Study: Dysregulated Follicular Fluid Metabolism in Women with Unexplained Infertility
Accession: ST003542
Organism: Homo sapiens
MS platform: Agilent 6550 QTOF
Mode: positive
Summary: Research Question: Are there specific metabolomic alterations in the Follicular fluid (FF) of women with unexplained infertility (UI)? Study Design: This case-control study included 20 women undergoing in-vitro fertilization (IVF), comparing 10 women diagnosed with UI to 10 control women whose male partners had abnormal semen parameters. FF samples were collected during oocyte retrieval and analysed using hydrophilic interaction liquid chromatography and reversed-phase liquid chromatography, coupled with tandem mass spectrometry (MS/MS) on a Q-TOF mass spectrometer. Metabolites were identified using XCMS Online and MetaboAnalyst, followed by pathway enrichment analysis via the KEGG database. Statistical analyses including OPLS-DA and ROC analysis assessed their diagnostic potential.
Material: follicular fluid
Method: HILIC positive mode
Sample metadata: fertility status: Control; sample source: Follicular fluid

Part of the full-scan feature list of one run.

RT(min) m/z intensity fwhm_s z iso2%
11.54 360.7008 1.3e3 59 - -
11.54 180.1010 1.3e3 158 - -
11.54 248.1088 1.1e3 36 - -
11.54 192.9264 1.1e3 80 - -
11.54 419.0830 1.1e3 36 - -
11.54 141.0641 1.0e3 74 - -
11.54 271.1013 9.8e2 63 - -
11.54 548.2324 9.4e2 41 - -
11.54 181.1314 8.6e2 55 - -
11.54 184.0593 8.6e2 29 - -
11.54 120.0491 8.3e2 33 - -
11.59 266.1052 4.2e3 72 - -
11.59 132.0747 2.1e3 72 - -
11.59 135.0787 1.7e3 180 - -
11.59 202.2254 1.6e3 217 - -
11.59 301.1194 1.2e3 64 - -
11.59 194.9711 1.2e3 145 - -
11.59 145.0961 1.2e3 92 - -
11.59 246.2400 1.1e3 76 - -
11.59 230.2455 1.1e3 30 - -
11.59 570.4513 9.5e2 96 - -
11.59 355.0113 7.5e2 55 - -
11.67 324.1568 2.4e3 66 - -
11.67 394.2000 2.1e3 46 - -
11.67 190.0305 1.9e3 216 - -
11.67 458.3422 1.5e3 225 - -
11.67 460.2141 1.2e3 33 - -
11.67 287.1032 1.2e3 50 - -
11.67 250.8007 1.2e3 75 - -
11.67 138.0908 1.1e3 32 - -
11.67 497.1051 1.1e3 28 - -
11.67 368.7158 1.1e3 63 - -
11.67 436.2190 1.1e3 41 - -
11.67 185.1302 9.4e2 46 - -
11.67 526.4257 9.3e2 116 - -
11.73 277.1110 2.3e3 59 - -
11.73 118.0636 1.8e3 182 - -
11.73 239.1445 1.8e3 66 - -
11.73 135.0491 1.4e3 78 - -
11.73 114.0536 1.4e3 92 - -
11.73 460.1093 1.0e3 45 - -
11.73 388.2484 1.0e3 66 - -
11.73 170.1208 9.5e2 25 - -
11.81 408.2007 1.4e3 25 - -
11.81 107.0484 1.4e3 62 - -
11.81 101.0939 1.0e3 22 - -
11.81 378.2010 9.9e2 49 - -
11.87 142.9995 7.5e3 207 - -
11.87 241.1178 6.1e3 25 - -
11.87 373.2406 2.8e3 25 - -
11.87 356.1698 1.9e3 55 - -
11.87 349.1578 1.9e3 47 - -
11.87 366.7172 1.3e3 80 - -
11.87 449.2399 1.2e3 70 - -
11.87 319.1646 1.1e3 99 - -
11.87 468.2778 1.1e3 29 - -
11.87 723.5009 9.6e2 88 - -
11.87 112.1107 9.6e2 17 - -
11.87 481.1825 9.5e2 34 - -
11.87 376.2228 8.6e2 29 - -
11.96 244.1260 4.5e3 37 - -
11.96 172.1504 3.5e3 359 - -
11.96 339.1577 1.8e3 80 - -
11.96 133.0746 1.4e3 69 - -
11.96 295.2018 1.1e3 74 - -
11.96 126.1262 1.0e3 42 - -
11.96 107.0578 9.8e2 25 - -
11.96 210.1099 8.9e2 34 - -
12.01 277.0830 5.6e3 17 - -
12.01 188.0338 1.7e3 124 - -
12.01 172.1308 1.7e3 29 - -
12.01 308.9813 1.5e3 99 - -
12.01 245.1284 1.5e3 111 - -
12.01 204.1205 1.2e3 90 - -
12.01 187.0790 1.1e3 25 - -
12.01 121.0744 1.0e3 91 - -
12.01 292.1331 9.5e2 42 - -
12.01 179.1172 9.0e2 47 - -
12.09 222.0763 3.5e3 69 - -
12.09 160.1310 2.0e3 322 - -
12.09 347.1210 1.7e3 34 - -
12.09 453.2398 1.5e3 67 - -
12.09 211.1445 1.4e3 121 - -
12.09 335.0968 1.2e3 104 - -
12.09 103.0194 8.1e2 25 - -
12.15 142.1208 8.3e3 355 - -
12.15 121.0376 6.1e3 58 - -
12.15 174.1466 2.8e3 317 - -
12.15 339.1923 2.4e3 112 - -
12.15 327.1547 2.2e3 42 - -
12.15 213.1591 1.7e3 228 - -
12.15 441.2372 1.3e3 59 - -
12.23 389.1806 1.0e3 37 - -
12.29 130.0850 4.4e3 90 - -
12.29 202.0805 3.4e3 24 - -
12.29 114.0642 3.2e3 33 - -
12.29 173.1270 1.7e3 326 - -
12.29 325.1786 1.5e3 83 - -
12.29 225.1307 1.3e3 87 - -
12.37 224.0896 4.9e3 24 - -
12.37 129.9923 3.1e3 217 - -
12.37 260.0708 2.1e3 19 - -
12.37 220.0800 1.6e3 25 - -
12.37 229.1524 1.1e3 91 - -
12.37 248.1098 1.1e3 29 - -
12.37 137.0681 1.1e3 28 - -
12.43 201.0411 3.1e3 212 - -
12.43 196.0592 2.8e3 25 - -
12.43 103.1297 2.3e3 332 - -
12.43 107.0486 1.5e3 125 - -
12.50 126.0536 3.6e3 181 - -
12.50 324.1608 3.0e3 58 - -
12.50 113.0705 2.9e3 342 - -
12.50 269.1131 2.0e3 126 - -
12.50 413.1007 1.9e3 16 - -
12.50 138.0541 1.8e3 220 - -
12.50 363.1723 1.5e3 99 - -
12.50 331.1450 1.3e3 101 - -
12.50 433.2429 9.6e2 36 - -
12.56 189.0847 5.1e3 24 - -
12.56 298.1745 3.9e3 79 - -
12.56 353.0892 3.3e3 16 - -
12.56 172.0582 3.2e3 27 - -
12.56 146.0795 2.8e3 21 - -
12.56 381.1850 2.6e3 79 - -
12.56 208.0586 2.3e3 16 - -
12.56 327.1699 2.2e3 82 - -
12.56 128.0690 2.0e3 238 - -
12.56 287.1206 1.6e3 16 - -
12.56 227.1179 1.4e3 38 - -
12.56 190.0909 1.3e3 21 - -
12.64 304.0941 1.9e3 16 - -
12.64 193.1311 1.8e3 330 - -
12.64 451.2514 1.6e3 87 - -
12.64 178.0241 1.3e3 87 - -
12.64 162.0588 1.3e3 82 - -
12.64 509.2748 1.1e3 61 - -
12.64 201.0711 1.1e3 49 - -
12.69 282.1159 3.7e3 20 - -
12.69 115.0852 3.0e3 359 - -
12.69 120.0634 2.9e3 173 - -
12.69 333.1752 1.5e3 137 - -
12.69 268.1145 1.4e3 148 - -
12.78 173.0752 2.8e3 120 - -
12.78 136.0595 2.7e3 123 - -
12.78 408.2026 1.7e3 32 - -
12.83 184.0709 2.7e3 49 - -
12.83 110.0347 1.8e3 118 - -
12.83 412.2257 1.7e3 41 - -
12.83 206.1150 1.7e3 65 - -
12.83 127.0715 1.5e3 141 - -
12.83 108.0793 1.3e3 144 - -
12.83 133.0764 1.0e3 21 - -
12.91 247.1078 4.5e3 382 - -
12.91 157.0949 2.6e3 444 - -
12.91 376.1489 1.6e3 28 - -
12.91 156.1109 1.5e3 336 - -
12.91 270.0611 1.5e3 16 - -
12.91 313.1402 1.5e3 133 - -
12.91 197.0516 1.4e3 21 - -
12.91 426.2681 1.4e3 21 - -
12.91 155.0793 1.4e3 93 - -
12.91 145.0961 1.4e3 35 - -
12.91 229.1149 1.3e3 29 - -
12.91 218.0497 1.2e3 29 - -
12.91 181.1314 1.2e3 44 - -
12.91 483.0888 1.1e3 24 - -
12.91 209.1265 1.0e3 41 - -
12.91 548.2309 1.0e3 40 - -
12.91 547.3985 9.7e2 46 - -
12.96 495.2629 7.0e3 28 1 -
12.96 218.1103 5.6e3 21 - -
12.96 344.1406 4.8e3 16 - -
12.96 282.1049 4.4e3 16 - -
12.96 424.1254 4.1e3 21 - -
12.96 332.0353 3.9e3 21 - -
12.96 382.1982 3.6e3 390 - -
12.96 288.0721 3.5e3 21 - -
12.96 277.0912 3.3e3 70 - -
12.96 418.1157 3.2e3 21 - -
12.96 344.1643 3.2e3 382 - -
12.96 296.1279 3.2e3 94 - -
12.96 394.2033 3.1e3 227 - -
12.96 310.0533 3.0e3 24 - -
12.96 295.1648 2.9e3 563 - -
12.96 326.1332 2.9e3 21 - -
12.96 339.1897 2.8e3 60 - -
12.96 238.0636 2.4e3 78 - -
12.96 412.2531 2.3e3 46 - -
12.96 317.1125 2.2e3 37 - -
12.96 195.1472 1.9e3 327 - -
12.96 335.1022 1.7e3 65 - -
12.96 436.2226 1.4e3 134 - -
12.96 481.2500 1.4e3 77 - -
12.96 163.1184 1.2e3 175 - -
12.96 590.3265 1.0e3 37 - -
13.05 318.1418 2.9e3 36 - -
13.05 310.1463 2.3e3 33 - -
13.05 441.2452 2.3e3 60 - -
13.05 256.1336 1.9e3 21 - -
13.05 291.0849 1.9e3 243 - -
13.05 293.1840 1.6e3 145 - -
13.05 391.2303 1.5e3 37 - -
13.05 539.3134 1.2e3 36 - -
13.05 264.0682 1.2e3 41 - -
13.10 119.0884 5.5e3 367 - -
13.10 347.1234 3.9e3 60 - -
13.10 436.2529 2.3e3 82 - -
13.10 351.2004 2.2e3 16 - -
13.10 185.1343 1.6e3 82 - -
13.10 341.2177 1.4e3 41 - -
13.10 127.0218 1.3e3 146 - -
13.10 242.1230 1.3e3 57 - -
13.10 229.0971 1.2e3 148 - -
13.10 477.2792 9.8e2 29 - -
13.18 146.0427 1.7e3 30 - -
13.18 171.0554 1.5e3 62 - -
13.18 292.1336 1.1e3 44 - -
13.18 133.0738 1.0e3 16 - -
13.23 317.0945 4.1e3 17 - -
13.23 270.9552 1.8e3 73 - -
13.23 188.0903 1.5e3 94 - -
13.23 493.2460 1.4e3 60 - -
13.23 112.1106 1.0e3 29 - -
13.32 176.0893 6.0e3 134 - -
13.32 211.1450 1.5e3 65 - -
13.37 403.0057 5.4e3 28 - -
13.37 396.9889 3.8e3 25 - -
13.37 361.0931 3.0e3 17 - -
13.37 418.0753 2.5e3 125 - -
13.37 234.9791 2.4e3 49 - -
13.37 222.1109 1.8e3 193 - -
13.37 418.9737 1.7e3 22 - -
13.37 408.1960 1.5e3 17 - -
13.37 183.1103 1.4e3 214 - -
13.37 260.0934 1.3e3 74 - -
13.37 200.0913 1.3e3 25 - -
13.37 433.0494 1.2e3 17 - -
13.46 212.9971 5.2e3 28 - -
13.46 586.9968 4.0e3 25 - -
13.46 565.0156 3.4e3 25 - -
13.46 169.0951 2.1e3 327 - -
13.46 323.0633 2.0e3 33 - -
13.46 593.0140 1.9e3 22 - -
13.46 337.2120 1.6e3 305 - -
13.46 310.9730 1.5e3 25 - -
13.46 326.9374 1.4e3 17 - -
13.46 193.0504 1.3e3 36 - -
13.46 141.0352 1.1e3 57 - -
13.51 391.1672 4.5e3 25 - -
13.51 169.0334 2.2e3 30 - -
13.51 142.9462 1.6e3 25 - -
13.51 135.0474 1.3e3 65 - -
13.60 202.0811 3.7e3 25 - -
13.60 335.1073 2.3e3 146 - -
13.60 127.0223 1.6e3 72 - -
13.60 319.1644 1.4e3 49 - -
13.60 197.1298 1.4e3 164 - -
13.60 810.5496 1.3e3 214 - -
13.60 434.2093 1.3e3 180 - -
13.65 437.2014 5.9e3 270 - -
13.65 451.2207 5.8e3 307 - -
13.65 248.1101 5.7e3 27 - -
13.65 496.2415 3.7e3 287 - -
13.65 261.1410 2.7e3 33 - -
13.65 427.2230 2.5e3 308 - -
13.65 259.1080 2.3e3 335 - -
13.65 310.1551 2.3e3 35 - -
13.65 333.1811 2.0e3 102 - -
13.65 290.1182 2.0e3 183 - -
13.65 526.9770 1.8e3 16 - -
13.65 194.0817 1.7e3 273 - -
13.65 279.0656 1.6e3 102 - -
13.65 466.2319 1.5e3 33 - -
13.65 624.3332 1.4e3 76 - -
13.65 420.2295 1.3e3 41 - -
13.74 407.0202 8.6e3 24 - -
13.74 715.1562 8.4e3 16 - -
13.74 462.1893 7.0e3 24 - -
13.74 413.0368 5.5e3 24 - -
13.74 737.1369 5.2e3 19 - -
13.74 330.1448 4.4e3 372 1 -
13.74 339.0311 4.1e3 210 - -
13.74 693.1752 3.8e3 16 - -
13.74 385.0424 3.7e3 19 - -
13.74 759.1188 3.6e3 16 - -
13.74 424.2523 3.4e3 40 - -
13.74 318.1424 3.3e3 158 - -
13.74 443.0789 2.6e3 19 - -
13.74 464.9775 2.2e3 19 - -
13.74 136.0599 2.0e3 24 - -
13.74 508.2395 1.9e3 124 - -
13.74 381.0782 1.9e3 113 - -
13.74 463.1001 1.9e3 57 - -
13.74 532.9935 1.9e3 15 - -
13.74 511.0068 1.7e3 19 - -
13.74 603.1238 1.6e3 15 - -
13.74 567.2783 1.5e3 52 - -
13.74 492.2785 1.5e3 106 - -
13.74 475.1826 1.4e3 19 - -
13.74 540.2852 1.3e3 70 - -
13.74 635.4495 1.3e3 119 - -
13.74 269.1530 1.3e3 89 - -
13.74 679.4756 1.2e3 229 - -
13.74 564.3092 1.1e3 41 - -
13.79 439.2180 7.7e3 377 - -
13.79 251.0734 5.6e3 291 - -
13.79 348.1547 5.3e3 390 1 -
13.79 261.0855 4.8e3 40 - -
13.79 187.1054 4.4e3 31 - -
13.79 370.2100 3.4e3 68 - -
13.79 436.2469 3.0e3 40 - -
13.79 406.1521 2.8e3 230 - -
13.79 339.1860 2.6e3 19 - -
13.79 411.1071 2.1e3 231 - -
13.79 325.1418 2.0e3 313 - -
13.79 522.2594 1.8e3 148 - -
13.79 549.3010 1.7e3 102 - -
13.79 496.2749 1.6e3 56 - -
13.79 551.1012 1.6e3 63 - -
13.79 331.0915 1.5e3 49 - -
13.79 155.0792 1.3e3 64 - -
13.79 636.3350 1.2e3 45 - -
13.79 590.3275 1.2e3 21 - -
13.79 567.3175 1.2e3 15 - -
13.86 424.2257 5.2e3 344 - -
13.86 510.2560 3.0e3 302 - -
13.86 351.2008 2.9e3 21 - -
13.86 325.1864 2.4e3 92 - -
13.86 279.0979 2.0e3 16 - -
13.86 449.2443 1.7e3 150 - -
13.86 438.2049 1.6e3 113 - -
13.86 568.3409 1.4e3 21 - -
13.86 361.1527 1.3e3 89 - -
13.91 153.0644 2.0e3 342 - -
13.91 152.0466 1.6e3 284 - -
13.91 448.2198 1.1e3 29 - -
14.00 406.2153 3.0e3 393 - -
14.00 200.0910 1.4e3 32 - -
14.00 292.0810 1.2e3 37 - -
14.05 347.1509 5.9e3 16 - -
14.05 256.1334 1.8e3 40 - -
14.05 268.1160 1.4e3 43 - -
14.05 201.1207 1.3e3 43 - -
14.05 230.2450 1.3e3 25 - -
14.05 144.1004 1.2e3 40 - -
14.05 260.0926 1.1e3 24 - -
14.05 178.0248 1.1e3 27 - -
14.12 130.0850 8.6e3 32 - -
14.12 116.0693 3.7e3 431 - -
14.12 252.1226 1.2e3 32 - -
14.12 180.1018 1.1e3 32 - -
14.12 287.1319 9.9e2 19 - -
14.18 256.1193 2.9e3 141 - -
14.18 144.0636 2.8e3 20 - -
14.18 339.1912 2.7e3 21 - -
14.18 408.1967 2.0e3 87 - -
14.18 139.1288 1.2e3 36 - -
14.27 110.0588 3.7e3 68 - -
14.27 162.0738 3.6e3 16 - -
14.27 166.0851 2.3e3 138 - -
14.27 308.9810 1.4e3 27 - -
14.27 201.0993 1.4e3 28 - -
14.27 112.1109 1.3e3 16 - -
14.27 246.2400 1.2e3 21 - -
14.27 389.1814 1.2e3 29 - -
14.32 154.0481 8.0e3 66 - -
14.32 155.1161 2.2e3 330 - -
14.32 233.0788 1.5e3 29 - -
14.32 151.0856 1.5e3 163 - -
14.32 136.0392 1.4e3 21 - -
14.32 150.0279 1.2e3 25 - -
14.32 345.1601 1.1e3 16 - -
14.32 332.9561 1.0e3 24 - -
14.40 274.0894 3.4e3 23 - -
14.40 148.1105 3.3e3 225 - -
14.40 293.1074 2.9e3 23 - -
14.40 124.0377 2.5e3 397 - -
14.40 171.0566 1.6e3 40 - -
14.40 419.0818 1.3e3 37 - -
14.40 295.2010 1.2e3 21 - -
14.40 250.9851 1.2e3 32 - -
14.45 333.1747 1.7e3 32 - -
14.53 367.1373 2.3e3 230 - -
14.53 199.1496 1.7e3 247 - -
14.53 227.1188 1.3e3 107 - -
14.58 393.2122 7.0e3 286 - -
14.58 219.0950 6.5e3 19 - -
14.58 353.1894 6.2e3 368 - -
14.58 347.1215 5.6e3 205 - -
14.58 434.2387 4.2e3 121 - -
14.58 320.0793 3.7e3 24 1 -
14.58 304.0796 3.7e3 170 - -
14.58 238.1091 3.5e3 136 - -
14.58 497.2595 2.6e3 258 - -
14.58 342.0613 2.5e3 20 - -
14.58 490.2645 2.2e3 352 - -
14.58 447.2234 1.7e3 310 - -
14.58 492.2793 1.6e3 134 - -
14.58 293.1846 1.5e3 145 - -
